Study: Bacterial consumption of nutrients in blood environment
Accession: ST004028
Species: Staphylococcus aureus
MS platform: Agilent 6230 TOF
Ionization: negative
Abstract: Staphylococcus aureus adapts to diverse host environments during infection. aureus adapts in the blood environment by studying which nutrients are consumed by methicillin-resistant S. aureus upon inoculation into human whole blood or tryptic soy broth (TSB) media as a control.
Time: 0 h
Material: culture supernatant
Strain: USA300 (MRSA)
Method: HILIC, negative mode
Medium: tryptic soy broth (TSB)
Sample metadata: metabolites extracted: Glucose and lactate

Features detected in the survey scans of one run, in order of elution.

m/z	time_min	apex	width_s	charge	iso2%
719.373	5.08	1.9e4	6	-	-
88.040	5.08	1.7e4	11	-	-
609.317	5.08	1.5e4	7	-	-
689.375	5.08	1.4e4	9	-	-
692.380	5.08	1.2e4	6	-	-
482.213	5.08	1.0e4	4	-	-
752.395	5.08	1.0e4	5	-	-
652.334	5.08	8.9e3	7	-	-
562.317	5.10	5.7e4	8	-	-
618.267	5.10	5.7e4	4	-	-
523.220	5.10	4.3e4	6	-	-
392.113	5.10	4.0e4	5	-	-
510.263	5.10	2.9e4	7	-	-
516.274	5.10	2.7e4	5	-	-
677.358	5.10	2.3e4	7	-	-
705.351	5.10	2.1e4	5	-	-
647.366	5.10	2.0e4	8	-	-
651.345	5.10	1.8e4	22	-	-
691.359	5.10	1.6e4	4	-	-
718.406	5.10	1.5e4	7	-	-
746.410	5.10	1.4e4	6	-	-
452.195	5.10	1.4e4	4	-	-
790.422	5.10	1.4e4	4	-	-
303.142	5.10	1.3e4	6	-	-
637.331	5.10	1.2e4	6	-	-
802.427	5.10	1.1e4	4	-	-
593.308	5.10	1.1e4	7	-	-
776.415	5.10	1.0e4	4	-	-
581.298	5.10	9.5e3	5	-	-
342.165	5.12	5.3e4	6	-	-
643.338	5.12	4.6e4	6	-	-
629.354	5.12	3.5e4	4	-	-
578.300	5.12	3.1e4	19	-	-
714.434	5.12	3.0e4	5	-	-
448.229	5.12	2.9e4	7	-	-
682.376	5.12	2.8e4	5	-	-
469.228	5.12	2.5e4	20	-	-
404.135	5.12	2.2e4	7	-	-
676.371	5.12	1.8e4	6	-	-
659.355	5.12	1.6e4	6	-	-
